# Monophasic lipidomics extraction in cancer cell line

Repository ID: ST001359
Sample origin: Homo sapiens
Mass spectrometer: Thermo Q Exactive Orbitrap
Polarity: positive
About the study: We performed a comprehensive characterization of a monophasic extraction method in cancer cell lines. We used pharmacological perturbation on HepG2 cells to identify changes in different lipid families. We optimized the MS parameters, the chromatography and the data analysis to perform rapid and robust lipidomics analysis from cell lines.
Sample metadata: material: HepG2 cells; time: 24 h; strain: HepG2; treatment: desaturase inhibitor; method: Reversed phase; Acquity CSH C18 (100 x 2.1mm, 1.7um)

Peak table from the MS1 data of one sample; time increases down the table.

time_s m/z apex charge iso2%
859 970.8186 4.3e5 1 -
859 874.6204 4.2e5 - -
859 760.5849 3.2e5 - -
860 895.7138 4.0e6 1 22
860 391.2839 3.4e6 - -
860 991.9207 2.7e6 1 30
860 921.7279 1.8e6 1 31
860 956.8597 1.2e6 1 -
860 692.6324 1.1e6 1 -
860 883.7716 5.7e5 1 -
860 872.8454 4.6e5 - -
860 387.3811 4.3e5 - -
860 663.4524 4.1e5 - -
860 891.7391 3.3e5 - -
860 700.6262 2.7e5 - -
861 938.8147 3.8e6 1 -
861 965.8353 1.2e6 - -
861 815.7120 1.1e6 1 -
861 1079.9403 5.2e5 1 -
861 537.4879 3.3e5 - -
862 880.8304 2.4e6 1 21
862 367.3357 9.7e5 - -
862 1053.9266 6.4e5 1 -
862 1000.7001 5.2e5 - -
862 368.3390 4.0e5 - -
862 983.8864 3.8e5 - -
862 1017.9386 3.6e5 - -
863 666.6184 3.9e6 1 16
863 994.8773 1.9e6 1 -
863 929.7562 1.9e6 1 -
863 955.7698 1.7e6 1 -
863 1020.8953 1.5e6 1 -
863 1008.8915 8.5e5 1 -
863 860.8421 7.3e5 1 -
863 1034.9099 6.4e5 1 -
863 947.9429 3.5e5 - -
863 971.7441 3.1e5 - -
863 649.5894 2.4e5 - -
863 961.9597 2.2e5 - -
864 990.8434 5.5e5 1 57
864 945.7293 3.6e5 - -
864 281.1649 2.1e5 - -
865 964.8296 1.7e6 - -
865 589.5187 1.2e6 1 -
865 845.7609 3.7e5 - -
865 862.1349 3.4e5 - -
865 482.4047 3.1e5 - -
865 975.9065 2.6e5 - -
865 1028.8666 2.4e5 1 -
866 841.7257 4.9e6 1 18
866 883.7140 2.4e6 1 24
866 563.5032 1.4e6 1 12
866 889.8951 6.2e5 - -
866 961.6801 5.6e5 1 -
866 889.7308 4.2e5 - -
866 591.5338 3.3e5 1 -
866 526.4311 1.9e5 - -
866 987.7001 1.3e6 1 20
866 909.7309 1.1e6 1 26
866 857.6984 8.4e5 1 29
866 863.4600 3.6e5 - -
866 889.9204 2.4e5 - -
866 864.4508 2.3e5 - -
867 1022.9094 1.9e6 1 34
867 764.5747 2.9e5 - -
867 1050.9278 2.8e5 - -
867 1133.6737 2.0e5 - -
867 957.7866 2.2e6 1 -
867 1036.9266 8.0e5 1 33
867 1013.7119 6.7e5 1 -
867 479.3924 5.2e5 - -
867 973.7596 5.1e5 1 -
867 1077.7496 2.1e5 - -
868 996.8941 4.2e6 1 37
868 1011.9119 1.2e6 1 12
868 947.7453 8.1e5 1 32
868 1051.7283 4.4e5 - -
868 901.7100 4.4e5 - -
868 1107.6605 2.7e5 1 -
868 751.5603 2.5e5 - -
869 1025.7167 7.3e5 1 -
869 520.5086 2.4e5 - -
869 984.8935 4.5e6 1 -
869 366.2636 2.0e6 1 -
869 478.3889 1.7e6 - -
869 942.8431 1.6e6 - -
869 383.3671 8.3e5 1 -
869 1145.6759 2.7e5 1 -
869 424.3631 2.5e5 - -
869 935.7419 2.4e5 1 -
869 875.8593 2.2e5 - -
869 438.3789 2.0e5 - -
869 368.3390 2.0e5 - -
870 931.7710 4.1e6 1 24
870 919.7713 1.3e6 1 22
870 895.8501 7.8e5 1 -
870 380.2792 5.9e5 1 -
870 263.2690 5.8e5 1 -
870 492.4046 5.5e5 1 -
870 718.6509 4.1e5 1 -
871 1004.8628 4.0e6 1 30
871 1010.9085 1.5e6 - -
871 912.8732 1.5e6 1 -
871 983.8033 1.1e6 1 -
871 1048.9238 9.1e5 1 -
871 973.9598 6.9e5 1 -
871 999.9780 6.3e5 1 -
871 829.7272 6.0e5 1 -
871 959.7938 5.2e5 - -
871 301.1406 4.8e5 - -
871 987.9750 4.3e5 1 32
871 1062.9423 3.8e5 1 39
871 1013.9898 3.3e5 1 -
871 249.2534 3.2e5 - -
871 934.7878 2.7e5 - -
871 1121.9953 2.5e5 - -
871 1074.9438 2.2e5 1 -
871 262.9066 1.9e5 - -
872 381.3513 7.5e5 1 -
872 371.3578 4.2e5 - -
872 383.3307 3.2e5 - -
872 961.9634 3.1e5 - -
872 1030.8812 2.5e5 - -
873 940.8310 4.1e6 1 -
873 744.6655 2.9e6 1 -
873 923.7451 2.2e6 1 34
873 886.8589 1.6e6 1 -
873 860.8444 9.3e5 1 -
873 1001.7146 8.5e5 - -
874 885.7903 1.4e6 - -
874 899.7335 1.2e6 - -
874 998.8494 8.8e5 1 -
875 876.1355 2.4e6 2 -
875 903.1197 9.5e5 - -
875 887.7926 7.6e5 - -
876 859.7762 3.8e6 1 45
876 876.0986 3.1e6 - -
876 877.9443 2.1e6 - -
876 549.4878 1.3e6 1 -
876 973.8402 1.0e6 - -
876 847.7562 8.9e5 - -
876 902.1227 8.9e5 - -
876 968.8585 8.4e5 - -
876 889.8755 7.6e5 - -
877 903.5375 1.4e6 1 -
877 972.8385 1.0e6 - -
877 879.4964 7.6e5 - -
877 850.1501 6.7e5 1 -
877 966.8475 1.4e6 - -
877 575.5035 9.9e5 1 -
877 833.7639 9.1e5 1 28
877 886.7929 8.3e5 - -
877 577.4618 6.3e5 - -
878 897.7295 4.4e6 1 -
878 770.6808 2.8e6 1 15
878 871.7145 1.8e6 1 -
878 580.5368 4.7e5 - -
878 300.1443 4.6e5 - -
878 900.7341 3.9e5 - -
879 606.5539 5.5e5 - -
880 949.8896 5.0e6 - -
880 923.8728 1.6e6 - -
880 967.8500 1.2e6 - -
880 984.8958 8.6e5 1 -
880 992.8615 7.8e5 1 -
880 1030.8805 5.9e5 - -
880 998.9098 5.7e6 1 -
880 1012.9248 1.8e6 1 -
880 579.5354 1.4e6 - -
880 1001.7132 1.1e6 1 -
880 975.6994 3.8e5 - -
880 873.7193 3.5e5 - -
880 990.9066 3.2e5 - -
880 846.7539 3.0e5 - -
880 820.7399 2.9e5 - -
880 630.6203 2.3e5 - -
881 900.8716 4.9e5 - -
881 914.8853 1.3e6 1 -
881 1027.7297 6.8e5 1 -
881 263.2690 3.2e5 - -
882 936.8856 3.4e6 - -
882 908.8623 2.8e6 1 22
882 366.2637 1.6e6 1 -
882 950.8953 1.2e6 - -
882 1024.9243 1.2e6 1 -
882 949.7596 6.6e5 1 -
882 492.4047 5.5e5 - -
882 975.9786 5.4e5 1 -
882 380.2792 4.2e5 - -
882 409.3826 2.8e5 - -
882 912.8028 2.7e5 - -
882 249.2533 2.4e5 - -
882 989.9910 2.2e5 - -
883 843.7420 1.2e6 1 -
883 888.8716 1.0e6 - -
883 565.5193 8.4e5 1 -
883 1015.7323 6.1e5 1 -
883 1038.9421 4.5e5 - -
883 862.8598 3.8e5 1 -
883 989.7168 3.6e5 - -
883 1022.9079 3.1e5 - -
884 921.7875 4.5e6 1 22
884 937.7608 5.4e5 1 29
884 872.7669 4.1e5 - -
885 591.5349 1.1e6 1 14
885 808.7745 7.9e5 1 -
885 834.7919 6.9e5 1 -
885 617.5502 4.7e5 1 -
885 822.7127 4.4e5 1 -
885 865.8758 3.2e5 - -
885 891.5273 2.9e5 - -
885 520.5088 2.3e5 - -
885 821.7436 2.2e5 - -
885 794.7241 2.2e5 - -
885 680.4797 2.2e5 1 -
886 386.3779 4.3e6 1 4
886 673.5892 2.8e6 1 15
886 651.6076 1.6e6 1 14
886 911.7459 1.5e6 1 30
886 885.7311 9.3e5 1 27
886 287.2731 9.1e5 1 -
886 257.2263 8.3e5 1 -
886 243.2106 7.1e5 - -
886 737.6955 5.9e5 1 -
886 273.2576 5.6e5 1 -
886 259.2419 5.5e5 1 -
886 301.2889 4.7e5 - -
886 313.2890 4.5e5 - -
886 367.3362 4.3e5 1 -
886 873.7906 4.1e5 - -
886 285.2576 3.7e5 - -
886 247.2417 3.0e5 - -
886 429.4091 2.8e5 - -
886 299.2730 2.8e5 - -
886 410.3784 2.7e5 - -
886 890.1293 2.7e5 - -
886 470.4360 2.6e5 - -
886 563.5026 2.0e5 - -
886 738.7341 1.9e5 - -
887 391.2840 4.1e6 1 4
887 694.6497 2.4e6 1 14
887 642.6187 1.1e6 1 -
887 663.4542 3.5e5 1 -
887 689.5628 3.3e5 - -
887 993.9329 2.9e5 1 -
888 1006.8788 5.2e6 1 30
888 1032.8951 1.6e6 1 31
888 959.8024 1.5e6 1 22
888 985.8181 8.8e5 1 -
888 860.8068 2.4e5 1 -
888 975.7791 2.2e5 1 -
889 998.9104 4.3e6 1 -
889 269.0993 5.9e5 1 -
889 1050.9404 5.5e5 1 34
889 1011.8331 4.9e5 1 -
889 1076.9586 3.6e5 1 25
889 699.6059 2.6e5 - -
889 1064.9588 1.9e5 1 -
890 933.7877 5.5e6 1 -
890 973.8980 2.9e6 - -
890 1012.9256 1.8e6 1 -
890 949.7621 7.6e5 - -
890 947.8058 6.6e5 1 22
890 1053.7459 3.7e5 1 -
890 383.3303 3.5e5 - -
890 1039.9439 3.4e5 - -
890 929.7386 2.0e5 - -
890 720.6651 1.2e6 1 15
890 857.7569 1.0e6 1 19
890 492.4047 7.0e5 1 -
890 382.8656 4.8e5 - -
890 1027.7310 3.5e5 1 -
890 1016.0093 3.3e5 1 -
890 338.3423 3.2e5 1 -
890 924.8845 2.9e5 - -
890 413.2659 2.3e5 - -
891 366.2638 2.6e6 1 -
891 968.8624 1.5e6 1 51
891 914.8892 1.4e6 1 -
891 888.8761 1.2e6 1 -
891 380.2793 9.0e5 1 -
891 301.1408 8.7e5 - -
891 263.2690 5.5e5 1 -
891 975.9759 5.2e5 - -
891 1001.9920 5.2e5 1 -
891 262.9067 4.2e5 - -
891 989.9918 3.8e5 - -
892 746.6819 1.2e6 1 20
892 1055.7625 8.7e5 1 -
892 479.3924 6.9e5 1 -
892 902.8908 3.6e5 - -
892 896.8763 2.0e5 - -
893 1029.7443 1.6e6 1 23
893 951.7769 1.4e6 1 -
893 995.8772 4.4e5 - -
893 994.8820 4.0e5 - -
893 1149.7088 3.8e5 1 -
893 1058.9062 2.9e5 - -
893 600.6075 2.8e5 - -
893 1014.9418 5.5e6 1 32
893 925.7610 3.4e6 1 28
893 383.3668 2.9e6 1 -
893 631.5648 1.1e6 1 -
893 760.5842 2.4e5 - -
894 945.8572 4.1e6 - -
894 905.5522 1.4e6 - -
894 887.8040 9.5e5 - -
895 603.5351 2.5e6 1 -
895 959.8751 1.6e6 - -
895 905.1110 1.1e6 - -
895 1000.8684 7.6e5 1 -
895 300.1444 6.9e5 - -
895 772.6991 5.8e5 - -
896 579.5351 4.3e6 1 7
896 577.5193 3.9e6 1 -
896 888.8077 8.8e5 1 -
896 879.5055 8.1e5 - -
896 861.7926 7.0e5 1 62
896 773.7001 5.4e5 - -
896 914.8226 3.5e5 - -
896 1020.8949 3.2e5 - -
897 921.8648 2.8e6 1 -
897 899.7453 2.6e6 1 25
897 551.5032 3.5e5 - -
897 258.0976 1.9e5 - -
897 765.5791 2.1e5 - -
898 1026.9419 1.1e6 1 -
898 570.4584 1.9e5 - -
899 982.8789 5.3e6 1 29
899 798.7126 3.2e6 1 19
899 1003.7298 1.1e6 1 18
899 1040.9569 4.5e5 1 -
899 1055.7638 3.7e5 1 -
899 977.7917 2.5e5 - -
900 961.8193 1.0e6 1 30
900 1004.0082 4.1e5 - -
900 764.5758 3.9e5 - -
900 1052.9584 3.4e5 1 -
900 1149.7086 3.4e5 1 -
900 902.8869 2.3e5 1 -
900 482.4061 2.2e5 - -
900 916.9015 5.3e5 1 -
900 1123.6902 2.5e5 1 -
900 890.8890 2.1e5 1 -
901 937.8981 8.2e5 1 7
901 987.8357 4.1e5 - -
901 824.7289 2.5e5 1 -
901 820.7406 2.1e5 - -
901 871.7738 8.7e5 1 24
901 1005.0124 2.5e5 - -
901 1018.0240 2.2e5 1 32
902 1008.8951 1.9e6 1 -
902 411.3986 3.6e5 1 -
902 965.7944 2.1e5 1 37
903 923.8042 4.9e6 1 23
903 949.8211 1.3e6 1 23
903 862.8239 1.1e6 1 15
903 836.8078 1.0e6 1 17
903 1034.9111 9.8e5 1 32
903 939.7781 9.4e5 1 25
903 750.5600 5.7e5 - -
903 1043.7625 4.8e5 1 33
903 1017.7466 4.0e5 1 -
903 1013.8496 2.6e5 1 22
903 1060.9273 2.4e5 1 51
903 867.7807 2.2e5 1 -
903 881.7596 2.1e5 - -
904 897.7891 4.1e6 1 21
904 970.8802 9.5e5 1 -
904 913.7626 7.2e5 1 29
904 841.7637 2.8e5 1 -
904 850.7455 1.9e5 1 -
905 988.8398 2.2e5 1 -
905 975.8399 1.9e5 1 26
906 502.8253 3.7e5 - -
906 600.8025 4.3e5 - -
906 622.7844 2.8e5 - -
908 1004.0102 3.2e5 1 32
908 751.5634 2.9e5 1 -
908 480.8434 2.9e5 - -
908 474.8260 2.3e5 - -
908 696.6663 2.1e6 1 15
908 916.9070 5.1e5 1 -
908 701.6216 4.4e5 1 16
908 424.3641 3.0e5 - -
908 996.8961 2.5e5 1 -
908 452.8442 2.3e5 - -
909 722.6817 5.6e5 1 18
909 1047.9837 4.0e5 1 41
909 386.3783 5.3e5 1 -
909 700.6279 2.0e5 - -
909 315.2317 2.0e5 - -
910 478.3902 2.4e6 - -
910 670.6503 8.4e5 1 13
910 1021.9659 2.0e5 1 -
911 963.8344 4.0e6 1 24
911 1028.9577 3.2e6 1 32
911 748.6967 1.9e6 1 16
911 1042.9736 1.6e6 1 29
911 979.8075 5.9e5 1 27
